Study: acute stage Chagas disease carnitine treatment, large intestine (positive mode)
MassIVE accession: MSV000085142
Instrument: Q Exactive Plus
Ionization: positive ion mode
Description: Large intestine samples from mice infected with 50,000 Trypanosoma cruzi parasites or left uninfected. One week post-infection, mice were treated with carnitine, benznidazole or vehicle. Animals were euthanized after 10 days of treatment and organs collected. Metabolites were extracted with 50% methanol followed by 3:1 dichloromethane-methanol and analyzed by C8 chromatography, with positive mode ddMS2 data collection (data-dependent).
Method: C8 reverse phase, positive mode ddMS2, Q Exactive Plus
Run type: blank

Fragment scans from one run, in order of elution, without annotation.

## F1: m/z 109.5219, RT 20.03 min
peaks = {98.014: 7, 96.010: 4, 93.045: 3, 92.050: 3, 90.948: 3, 89.008: 4, 87.004: 100, 86.007: 3, 82.066: 5, 77.999: 51, 74.998: 3, 72.938: 5, 69.045: 13, 68.994: 2, 68.050: 4, 67.055: 3, 65.993: 2}

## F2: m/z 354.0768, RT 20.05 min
peaks = {354.076: 100, 336.066: 25, 244.079: 36, 226.068: 12, 216.024: 16, 172.034: 2, 146.018: 12, 144.040: 2, 132.987: 92, 104.992: 23, 104.008: 9, 88.998: 4, 72.081: 2, 64.978: 2, 62.982: 16}

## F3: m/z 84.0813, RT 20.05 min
peaks = {84.081: 100, 67.055: 2, 57.053: 2, 56.050: 25, 55.055: 2}

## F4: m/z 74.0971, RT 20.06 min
peaks = {74.097: 100, 57.071: 2, 57.045: 7, 57.034: 19, 56.050: 40}

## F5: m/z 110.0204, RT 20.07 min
peaks = {110.020: 6, 99.014: 2, 98.014: 2, 96.010: 4, 93.045: 3, 92.050: 3, 90.948: 3, 89.009: 2, 87.004: 100, 83.061: 3, 82.066: 3, 77.999: 53, 74.998: 3, 72.938: 4, 69.045: 13, 68.994: 3, 68.050: 3}

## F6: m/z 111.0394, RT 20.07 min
peaks = {97.010: 21, 88.005: 100, 78.999: 16}

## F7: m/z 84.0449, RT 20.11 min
peaks = {84.045: 100, 82.066: 1, 69.058: 1, 67.055: 4, 57.054: 3, 56.050: 55, 55.055: 4}

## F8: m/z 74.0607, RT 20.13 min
peaks = {74.061: 100, 70.066: 2, 57.071: 2, 57.045: 13, 57.034: 28, 56.050: 66}

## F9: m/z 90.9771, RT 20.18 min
peaks = {73.085: 100, 71.069: 4, 65.039: 12, 54.055: 2}

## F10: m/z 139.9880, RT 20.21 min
peaks = {139.988: 21, 126.967: 3, 122.071: 4, 116.972: 100, 98.962: 13, 98.072: 6, 70.066: 4, 57.935: 36}

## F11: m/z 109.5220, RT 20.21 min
peaks = {98.014: 7, 96.010: 4, 93.045: 3, 92.050: 4, 90.948: 4, 89.009: 5, 87.004: 100, 86.007: 2, 83.061: 2, 82.065: 5, 77.999: 51, 77.002: 3, 74.998: 5, 72.938: 4, 71.941: 2, 69.045: 15, 68.050: 4, 67.055: 2, 65.993: 3}

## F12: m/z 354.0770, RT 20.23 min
peaks = {354.076: 100, 336.065: 28, 244.079: 37, 226.068: 11, 216.024: 18, 206.039: 2, 172.035: 5, 146.018: 12, 132.987: 95, 104.992: 24, 104.008: 10, 64.978: 2, 62.982: 15}

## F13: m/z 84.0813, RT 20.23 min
peaks = {84.081: 100, 67.055: 2, 57.054: 1, 56.050: 26, 55.055: 2}

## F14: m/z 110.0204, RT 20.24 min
peaks = {110.020: 6, 99.013: 2, 98.014: 2, 96.010: 5, 93.045: 2, 92.050: 3, 90.948: 3, 87.004: 100, 83.061: 2, 77.999: 54, 74.998: 2, 72.938: 4, 69.045: 12, 68.050: 2}

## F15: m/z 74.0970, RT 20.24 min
peaks = {74.097: 100, 70.066: 1, 57.071: 2, 57.045: 8, 57.034: 20, 56.050: 46}

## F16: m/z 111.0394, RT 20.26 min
peaks = {97.010: 20, 88.005: 100, 78.999: 16}

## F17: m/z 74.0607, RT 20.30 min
peaks = {74.061: 100, 57.070: 3, 57.045: 13, 57.034: 30, 56.050: 67}

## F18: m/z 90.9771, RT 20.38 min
peaks = {90.976: 3, 73.085: 100, 71.069: 4, 65.039: 11}

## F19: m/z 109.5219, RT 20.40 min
peaks = {98.014: 6, 96.010: 5, 92.050: 3, 90.948: 3, 89.009: 5, 87.004: 100, 86.007: 4, 83.061: 2, 82.066: 3, 77.999: 46, 74.998: 5, 72.937: 3, 69.045: 12, 68.994: 2, 68.050: 3, 67.055: 3, 65.993: 2}

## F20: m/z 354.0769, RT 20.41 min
peaks = {354.076: 100, 336.065: 28, 244.078: 45, 226.068: 11, 216.024: 13, 172.035: 6, 146.018: 13, 144.039: 2, 143.031: 2, 132.987: 90, 104.992: 23, 104.008: 10, 72.081: 2, 64.978: 2, 62.982: 13}

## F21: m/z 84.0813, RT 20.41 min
peaks = {84.081: 100, 82.065: 1, 69.058: 1, 67.055: 2, 57.053: 1, 56.050: 26, 55.055: 2}

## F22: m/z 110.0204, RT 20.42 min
peaks = {110.020: 5, 98.014: 2, 96.009: 4, 93.045: 3, 92.050: 3, 90.948: 3, 89.009: 2, 87.004: 100, 77.999: 49, 72.938: 5, 69.045: 12, 68.050: 2}

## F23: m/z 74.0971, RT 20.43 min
peaks = {74.097: 100, 70.066: 1, 57.071: 1, 57.045: 8, 57.034: 17, 56.050: 40}

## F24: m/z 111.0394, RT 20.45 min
peaks = {97.010: 20, 88.005: 100, 78.999: 16}

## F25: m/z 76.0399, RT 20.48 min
peaks = {76.040: 84, 59.037: 73, 58.066: 100, 58.029: 16, 56.050: 2}

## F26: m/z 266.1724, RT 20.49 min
peaks = {266.172: 100, 98.032: 3, 64.978: 3}

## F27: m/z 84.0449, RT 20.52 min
peaks = {84.045: 100, 82.066: 2, 67.055: 4, 57.071: 1, 57.054: 2, 56.050: 54, 55.055: 4}

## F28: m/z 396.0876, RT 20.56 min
peaks = {396.087: 48, 336.066: 100, 318.055: 2, 314.084: 2, 290.061: 4, 286.090: 4, 216.024: 41, 198.050: 4, 172.035: 9, 154.969: 5, 144.039: 10, 132.987: 13, 104.992: 39, 104.009: 10, 62.982: 20}

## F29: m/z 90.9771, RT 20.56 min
peaks = {83.099: 2, 73.085: 100, 71.069: 2, 65.039: 13, 51.062: 2}

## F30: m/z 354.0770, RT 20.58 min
peaks = {354.076: 100, 336.065: 27, 244.079: 40, 226.068: 10, 216.024: 14, 172.034: 5, 146.019: 10, 144.039: 5, 132.987: 80, 104.993: 20, 104.008: 8, 88.998: 2, 72.081: 2, 62.982: 17}
